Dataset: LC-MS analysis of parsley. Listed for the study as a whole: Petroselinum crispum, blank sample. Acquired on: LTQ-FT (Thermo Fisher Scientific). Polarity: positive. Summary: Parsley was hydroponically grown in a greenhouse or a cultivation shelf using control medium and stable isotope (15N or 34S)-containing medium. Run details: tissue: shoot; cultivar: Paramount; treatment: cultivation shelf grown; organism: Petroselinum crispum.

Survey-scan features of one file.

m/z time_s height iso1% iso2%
552.887 1980 4.4e4 - -
249.061 1988 5.2e4 10 -
647.239 1988 5.0e4 31 -
552.901 1988 4.0e4 - -
614.334 1990 4.7e4 - -
614.349 1992 4.9e4 - -
552.917 1992 4.6e4 - -
758.308 1994 1.1e5 33 7
609.239 1994 6.7e4 35 -
513.208 1998 4.1e4 19 -
882.360 1998 3.8e4 55 -
637.260 2002 7.3e4 35 9
339.128 2004 4.2e4 14 -
489.137 2014 5.5e4 - -
205.096 2016 5.1e4 25 -
585.265 2020 6.9e4 34 -
205.096 2020 6.3e4 21 -
593.198 2020 5.5e4 32 -
555.291 2020 4.5e4 27 -
614.312 2020 4.3e4 - -
552.882 2020 3.7e4 - -
205.097 2022 1.0e5 12 -
543.218 2022 5.5e4 32 -
188.071 2022 3.9e4 12 -
817.266 2024 1.2e5 40 11
687.333 2024 1.0e5 36 9
733.339 2024 4.0e4 25 -
483.243 2026 1.3e5 21 -
415.160 2028 6.2e4 25 -
573.265 2030 6.5e4 31 -
337.149 2030 3.6e4 - -
529.249 2032 1.0e5 27 -
910.319 2036 7.6e4 45 12
485.106 2036 5.3e4 18 -
552.902 2036 3.8e4 - -
614.334 2043 4.5e4 - -
614.323 2045 5.5e4 - -
552.893 2045 5.1e4 - -
691.111 2045 4.8e4 - -
691.123 2047 4.1e4 - -
582.537 2049 4.4e4 80 -
582.788 2051 5.3e4 47 -
321.082 2051 4.6e4 - -
447.150 2053 1.4e5 - -
683.276 2053 9.9e4 30 -
614.310 2053 5.6e4 - -
552.882 2053 4.8e4 - -
691.096 2053 4.6e4 - -
454.228 2053 4.4e4 22 -
625.176 2057 1.0e5 28 7
614.300 2057 5.4e4 - -
552.875 2057 4.8e4 - -
691.085 2057 4.2e4 - -
775.300 2061 1.0e5 36 -
369.175 2061 9.7e4 20 -
699.344 2061 9.3e4 32 -
737.344 2061 8.4e4 27 15
605.302 2061 7.5e4 19 -
295.102 2061 7.4e4 21 -
414.233 2061 6.7e4 19 -
759.326 2061 6.5e4 41 -
1122.540 2061 5.4e4 49 -
265.092 2061 5.3e4 - -
765.303 2061 4.8e4 32 -
869.386 2061 4.1e4 35 -
948.388 2061 4.0e4 115 -
366.212 2063 7.9e4 16 -
407.131 2063 7.9e4 22 -
433.170 2063 6.7e4 22 -
790.255 2063 5.7e4 38 -
614.320 2063 5.6e4 - -
764.303 2063 5.2e4 58 -
580.219 2063 4.9e4 58 -
552.890 2063 4.6e4 - -
761.302 2063 4.2e4 35 17
734.381 2063 3.9e4 40 -
391.157 2063 3.8e4 - -
614.329 2065 6.5e4 - -
614.347 2067 3.9e4 - -
552.898 2069 6.0e4 - -
502.636 2069 3.9e4 - -
452.195 2071 5.2e4 24 -
686.286 2073 5.8e4 26 -
318.118 2080 6.3e4 - -
483.244 2080 4.8e4 28 -
618.203 2080 4.7e4 26 -
318.118 2088 4.2e4 - -
642.260 2092 4.7e4 32 -
342.176 2094 1.4e5 16 -
666.318 2094 5.7e4 28 -
427.217 2096 6.8e4 21 -
351.177 2096 6.5e4 18 -
406.243 2096 4.6e4 19 -
353.196 2096 3.6e4 19 30
611.161 2100 1.4e5 26 7
552.907 2108 3.7e4 - -
614.337 2113 3.9e4 - -
444.207 2117 4.2e4 15 -
467.155 2119 4.6e4 22 -
440.149 2127 9.2e4 23 -
365.138 2127 4.4e4 - -
614.352 2131 4.7e4 - -
552.917 2131 4.0e4 - -
691.141 2131 3.9e4 - -
778.371 2137 7.9e4 29 -
421.111 2139 8.7e4 16 9
428.213 2139 7.9e4 17 -
457.192 2139 7.2e4 22 -
474.218 2139 5.8e4 17 -
383.155 2141 6.7e4 20 -
541.276 2141 6.0e4 30 -
963.278 2141 4.8e4 60 20
430.228 2143 3.9e4 - -
573.302 2145 4.3e4 - -
476.176 2149 5.1e4 - -
614.338 2149 4.2e4 - -
463.123 2149 3.9e4 - -
471.244 2149 3.8e4 20 -
485.259 2151 1.0e5 - -
614.323 2153 4.7e4 - -
691.108 2153 4.2e4 - -
619.250 2153 4.0e4 43 -
552.894 2153 3.9e4 - -
645.323 2157 1.0e5 41 7
469.254 2159 5.3e4 27 -
614.332 2161 6.3e4 - -
691.120 2161 5.3e4 - -
828.350 2163 9.1e4 - -
552.902 2163 5.8e4 - -
614.306 2165 5.3e4 - -
552.878 2165 4.6e4 - -
389.217 2165 4.2e4 34 -
802.277 2165 3.7e4 - -
339.092 2167 4.2e4 - -
670.235 2171 8.4e4 35 -
552.896 2173 5.1e4 - -
969.440 2175 1.3e5 43 18
485.213 2177 1.1e5 18 3
983.383 2177 4.3e4 37 -
499.166 2179 6.9e4 26 -
425.093 2179 6.8e4 18 -
516.192 2181 9.0e4 26 -
614.319 2183 4.8e4 - -
552.887 2185 4.3e4 - -
473.190 2187 5.1e4 47 -
504.219 2189 7.1e4 20 -
325.139 2189 5.9e4 16 -
516.229 2191 5.8e4 23 -
614.337 2191 5.0e4 - -
691.127 2191 4.1e4 - -
479.119 2193 5.1e4 30 -
1281.337 2193 4.3e4 50 28
733.282 2196 9.6e4 39 10
450.197 2196 5.7e4 23 -
614.326 2196 4.2e4 - -
727.208 2202 1.0e5 29 9
838.385 2202 5.0e4 43 -
533.187 2209 5.4e4 28 -
577.156 2209 3.7e4 24 -
433.171 2211 7.4e4 22 -
381.175 2213 5.8e4 25 -
413.202 2219 5.7e4 19 -
444.186 2219 4.7e4 27 -
552.891 2219 4.3e4 - -
691.107 2219 3.9e4 - -
247.097 2219 3.7e4 - -
439.217 2221 3.9e4 32 -
691.119 2227 4.0e4 - -
485.223 2229 6.3e4 30 -
452.192 2229 4.0e4 - -
882.397 2231 5.5e4 53 9
389.217 2233 9.1e4 18 -
295.102 2233 3.9e4 - -
659.819 2235 7.3e4 66 -
535.202 2237 1.3e5 25 -
673.271 2237 1.0e5 36 -
937.356 2237 5.4e4 48 -
822.305 2237 5.2e4 35 -
832.271 2237 4.6e4 58 -
448.218 2239 9.6e4 17 -
667.244 2239 9.4e4 35 -
805.313 2239 8.6e4 38 15
441.116 2239 7.6e4 23 10
858.225 2239 6.2e4 44 -
614.322 2239 5.7e4 - -
829.271 2239 5.7e4 37 -
843.269 2239 5.7e4 39 11
403.160 2239 5.4e4 24 -
552.897 2239 5.3e4 - -
691.111 2239 5.1e4 - -
827.295 2239 4.1e4 46 24
265.092 2239 3.9e4 - -
502.630 2239 3.7e4 - -
631.196 2241 5.5e4 42 -
614.313 2241 4.9e4 - -
538.286 2241 4.0e4 30 -
614.357 2245 7.0e4 - -
552.918 2245 6.3e4 - -
502.659 2245 4.0e4 - -
614.340 2247 4.8e4 - -
